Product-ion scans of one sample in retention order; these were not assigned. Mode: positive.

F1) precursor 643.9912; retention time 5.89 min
{89.0588=100 | 135.0982=66 | 147.1138=68 | 243.9505=67 | 265.1656=61 | 265.1968=60 | 280.2372=62 | 329.1928=59 | 330.8745=61 | 357.0526=70 | 359.2167=59 | 368.1745=68 | 378.8505=81 | 449.3053=82 | 480.7751=55 | 496.3184=67 | 516.7454=55 | 521.7347=72 | 545.5971=87 | 547.2264=54 | 559.4398=98 | 560.5847=69 | 573.6764=69 | 585.4177=64 | 597.4094=58 | 599.2433=94 | 602.0326=57 | 620.7291=64}

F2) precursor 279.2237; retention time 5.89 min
{81.0695=10 | 83.0845=10 | 95.0844=100 | 109.1003=57 | 122.0988=8 | 123.1130=12 | 124.1200=9 | 129.0911=9 | 136.0809=8 | 137.1310=51 | 138.1396=10 | 151.1117=11 | 151.1448=14 | 165.1278=12 | 167.1048=17 | 173.1346=14 | 181.1249=9 | 191.1409=26 | 191.9738=9 | 193.9444=8 | 195.1411=23 | 208.0889=11 | 209.1526=23 | 215.9184=10 | 223.1713=22 | 237.1811=16 | 245.0729=10 | 261.2218=24}

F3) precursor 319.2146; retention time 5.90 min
{219.0163=30 | 225.2036=5 | 230.0765=21 | 232.9305=28 | 233.9356=39 | 241.9381=29 | 245.8700=30 | 277.1733=34 | 277.2175=28 | 299.3195=24 | 301.2156=100}

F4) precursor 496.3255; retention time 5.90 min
{104.1060=42 | 124.1219=16 | 138.1348=19 | 163.0206=12 | 184.0709=100 | 188.9966=16 | 197.0459=13 | 230.0807=21 | 247.9367=20 | 291.1235=15 | 301.0967=15 | 314.8415=25 | 324.6683=18 | 366.9012=21 | 389.8510=15 | 399.8846=16 | 404.8602=9 | 406.1933=16 | 409.8589=11 | 450.8343=21 | 461.1749=15 | 475.3690=9 | 477.0347=9 | 477.9647=16 | 478.2711=12 | 478.3297=23 | 481.2686=14 | 494.3369=8}

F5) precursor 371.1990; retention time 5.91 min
{93.0687=9 | 149.0682=9 | 160.1007=10 | 207.0173=11 | 228.0656=10 | 246.8651=10 | 251.0923=13 | 260.9759=11 | 286.1871=10 | 286.8422=7 | 309.2086=10 | 313.1806=9 | 317.1366=8 | 317.1788=43 | 333.1671=13 | 335.1913=43 | 335.2555=12 | 336.3284=10 | 344.0966=9 | 350.0312=8 | 351.1606=8 | 353.1980=100 | 354.2033=11 | 354.4051=6 | 356.3777=10 | 369.0064=14 | 369.1706=7 | 369.2894=7}

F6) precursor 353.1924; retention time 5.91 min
{123.1144=14 | 173.1393=18 | 182.0059=10 | 203.9148=12 | 210.0721=10 | 245.2307=10 | 259.1010=5 | 279.8634=13 | 287.9000=12 | 290.8958=11 | 297.1806=16 | 301.8990=11 | 304.9589=9 | 308.9118=15 | 317.1761=21 | 331.9185=11 | 335.1903=50 | 337.2147=8 | 343.9203=12 | 351.1720=10 | 351.2710=6 | 351.6543=10 | 353.1963=100}

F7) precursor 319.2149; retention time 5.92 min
{168.1045=22 | 202.1029=29 | 214.9269=34 | 224.8939=47 | 236.8409=8 | 236.8666=47 | 241.9408=35 | 251.0994=33 | 257.0885=25 | 263.8680=8 | 272.9138=55 | 278.1852=26 | 286.8854=29 | 301.2117=100 | 301.2488=44 | 308.9088=38 | 313.9307=29 | 317.2039=22 | 317.2878=30}

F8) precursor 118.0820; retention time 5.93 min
{115.5046=100}

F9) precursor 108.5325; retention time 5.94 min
{88.0203=25 | 98.5110=100}

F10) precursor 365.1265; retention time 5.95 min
{99.0388=23 | 109.1041=37 | 117.0549=31 | 135.0652=57 | 183.0977=47 | 212.2148=39 | 217.1981=41 | 227.0103=8 | 228.1279=35 | 229.2133=20 | 250.9931=16 | 255.1245=33 | 277.2149=9 | 307.1529=26 | 320.2517=27 | 321.1895=31 | 327.2526=36 | 330.8788=22 | 331.0213=32 | 336.0627=32 | 336.2859=37 | 345.2625=100 | 346.2646=49 | 347.3134=42 | 352.6622=9}

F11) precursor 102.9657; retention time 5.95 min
{84.9578=66 | 88.0217=100 | 97.0049=30 | 99.0317=45}

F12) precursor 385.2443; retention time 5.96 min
{82.0227=44 | 141.9960=46 | 211.2032=36 | 227.1239=54 | 263.0785=55 | 269.2426=47 | 269.9178=59 | 280.1307=44 | 287.9530=16 | 289.2582=37 | 290.1490=36 | 296.8396=52 | 314.8361=37 | 323.1961=42 | 333.8510=60 | 339.1312=12 | 345.3743=63 | 354.1781=56 | 356.0607=12 | 358.8616=100 | 366.2772=64 | 366.9004=37 | 369.3864=89 | 373.4208=38 | 374.0920=14 | 377.8704=53 | 383.2636=39 | 383.3118=39}

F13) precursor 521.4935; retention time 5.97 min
{126.1015=11 | 133.0880=10 | 150.9652=10 | 175.9839=8 | 184.0733=16 | 249.8999=12 | 256.8947=8 | 292.8524=9 | 323.1668=8 | 368.8833=10 | 369.8379=8 | 404.4883=22 | 443.1451=9 | 451.4934=20 | 451.9269=8 | 454.5140=11 | 472.8290=8 | 480.2484=8 | 480.4928=14 | 481.4804=9 | 489.2432=9 | 498.4957=25 | 498.9924=9 | 507.4927=100 | 508.0082=22 | 516.4922=12 | 519.0067=11 | 519.3260=11}

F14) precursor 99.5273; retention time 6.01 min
{79.0161=100 | 88.0195=63 | 97.0109=70}

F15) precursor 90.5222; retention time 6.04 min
{82.5358=100 | 84.4734=16}

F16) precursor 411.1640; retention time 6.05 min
{154.8872=58 | 163.0726=80 | 195.8861=16 | 239.1363=96 | 241.1452=96 | 249.8209=16 | 273.1497=56 | 283.0840=77 | 287.1797=23 | 295.2547=27 | 296.2921=94 | 310.3087=75 | 313.1297=65 | 321.9900=69 | 323.2021=55 | 331.2106=100 | 332.2235=55 | 349.2270=73 | 352.8854=55 | 367.0123=59 | 369.0149=92 | 369.8870=88 | 373.8526=57 | 395.1008=47 | 395.1511=64 | 399.1040=81 | 409.2429=63 | 409.2695=50}

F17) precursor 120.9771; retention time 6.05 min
{84.9603=100 | 120.9800=36}

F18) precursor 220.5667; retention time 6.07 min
{97.9936=20 | 105.0331=100 | 160.9856=7 | 161.0967=16 | 163.0713=9 | 178.9988=36 | 196.9979=24 | 199.1133=19 | 200.0495=19 | 201.9234=11 | 209.0649=25 | 214.8865=4 | 215.0197=23 | 216.0312=11 | 217.8755=3 | 218.0734=29 | 219.0409=18}

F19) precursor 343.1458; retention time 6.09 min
{105.0341=29 | 163.0741=100 | 164.0791=16 | 173.0938=4 | 175.0859=3 | 243.0314=5 | 247.0857=4 | 273.1225=7 | 304.9475=4 | 306.1382=6 | 308.8933=7 | 327.1344=5 | 335.8590=3}

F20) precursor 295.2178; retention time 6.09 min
{93.0668=14 | 119.0830=13 | 133.1038=8 | 136.0804=10 | 137.1272=18 | 151.1163=13 | 157.1065=13 | 161.0940=15 | 162.1361=8 | 167.1061=26 | 180.1351=7 | 212.9090=8 | 214.1295=11 | 223.1179=11 | 235.1742=9 | 241.1940=10 | 248.8846=15 | 249.9038=10 | 274.1684=14 | 277.2141=100 | 278.2244=24 | 279.2192=10 | 293.2137=19}

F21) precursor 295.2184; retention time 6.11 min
{92.0564=4 | 105.0709=7 | 117.0650=4 | 119.0842=4 | 123.1143=3 | 125.0880=3 | 135.1157=8 | 151.1129=23 | 158.9627=3 | 163.1690=4 | 166.1335=4 | 171.1025=6 | 175.1471=3 | 217.1856=5 | 231.2050=8 | 232.2157=3 | 233.2210=4 | 241.1921=3 | 248.9440=4 | 259.2021=8 | 260.2069=10 | 261.2172=4 | 277.2148=100 | 277.2700=5 | 277.2947=3 | 278.2173=12 | 293.2257=5}

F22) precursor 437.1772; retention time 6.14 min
{211.9953=6 | 222.9741=9 | 226.1270=8 | 231.0548=6 | 243.1591=6 | 261.0721=6 | 261.1721=8 | 277.0039=10 | 279.1805=6 | 287.1864=9 | 292.9182=6 | 305.2047=6 | 331.2211=12 | 332.2138=8 | 341.2591=7 | 365.1463=15 | 375.2414=16 | 376.1832=6 | 376.2533=6 | 383.1511=11 | 384.1559=8 | 401.1729=9 | 402.1583=9 | 410.1467=7 | 419.1739=100 | 420.1851=20 | 420.4127=8 | 421.2168=7}

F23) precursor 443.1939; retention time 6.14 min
{161.9941=17 | 218.0791=12 | 222.9767=16 | 227.0535=18 | 264.9996=18 | 265.1586=18 | 269.1885=16 | 276.9961=15 | 280.9994=19 | 293.9024=26 | 333.8499=17 | 347.3803=20 | 359.0335=15 | 365.1390=16 | 367.1627=23 | 383.0277=18 | 383.1613=27 | 387.1489=23 | 405.1575=21 | 409.1511=18 | 419.1786=100 | 420.1861=24 | 423.2016=26 | 424.2238=19 | 433.2346=19 | 437.1832=54 | 439.1943=12 | 441.2108=18}

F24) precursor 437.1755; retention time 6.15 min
{136.0469=5 | 243.1636=6 | 258.9928=7 | 262.9195=6 | 267.1956=7 | 277.0010=5 | 288.1907=5 | 315.1491=5 | 322.8921=7 | 340.8909=7 | 365.1565=7 | 371.1524=4 | 375.2498=14 | 376.2403=8 | 383.1489=8 | 384.1540=6 | 385.0188=5 | 391.2799=6 | 401.1640=17 | 401.2072=6 | 403.1470=6 | 409.7234=9 | 419.1754=100 | 419.2607=7 | 420.1703=20 | 421.2208=12 | 424.0237=7 | 429.7208=8}

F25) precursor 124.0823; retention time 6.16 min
{108.0539=100}

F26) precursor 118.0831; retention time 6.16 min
{78.0831=2 | 82.0123=5 | 118.0858=100}

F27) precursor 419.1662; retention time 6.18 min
{89.0609=35 | 239.0421=38 | 263.9986=20 | 277.0028=62 | 294.2185=22 | 295.0152=57 | 308.0408=11 | 319.1016=22 | 334.8789=25 | 341.2648=59 | 344.3958=20 | 356.1804=13 | 360.2773=19 | 364.8999=30 | 365.1514=30 | 366.1569=32 | 383.1244=37 | 383.1570=75 | 383.2290=24 | 400.3542=35 | 401.1686=100 | 402.1753=39 | 403.1701=40 | 404.1691=21 | 407.8505=26 | 416.2337=16 | 417.2753=34 | 417.3795=32}

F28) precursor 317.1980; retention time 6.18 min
{149.0579=100 | 189.9411=41 | 260.8880=26 | 277.0017=49 | 282.2448=33 | 293.1009=69 | 315.1755=24}

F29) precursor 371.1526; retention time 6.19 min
{147.0686=19 | 175.1442=15 | 182.1736=16 | 190.9528=21 | 208.9651=23 | 219.1173=22 | 221.1145=11 | 247.0408=18 | 254.1684=19 | 262.9168=18 | 287.1332=19 | 295.9138=16 | 306.2256=17 | 310.3173=3 | 322.3394=9 | 329.0496=26 | 333.1249=14 | 335.0311=11 | 345.1991=16 | 351.1519=15 | 354.3215=11 | 364.1858=9 | 369.1740=49 | 371.1569=100}

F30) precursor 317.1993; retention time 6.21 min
{232.9264=100 | 258.0980=62 | 283.0809=71 | 315.1159=68}

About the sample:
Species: Homo sapiens
Instrument: maXis
Preparation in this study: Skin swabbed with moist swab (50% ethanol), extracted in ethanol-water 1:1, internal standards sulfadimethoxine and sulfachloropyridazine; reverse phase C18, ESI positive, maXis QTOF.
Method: C18 reverse phase, ESI positive, maXis
Material: facial skin swab
Extract: ethanol-water 1:1
Clinical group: healthy
Dataset: Shiseido skin samples
Tags: skin, beauty products
Accession: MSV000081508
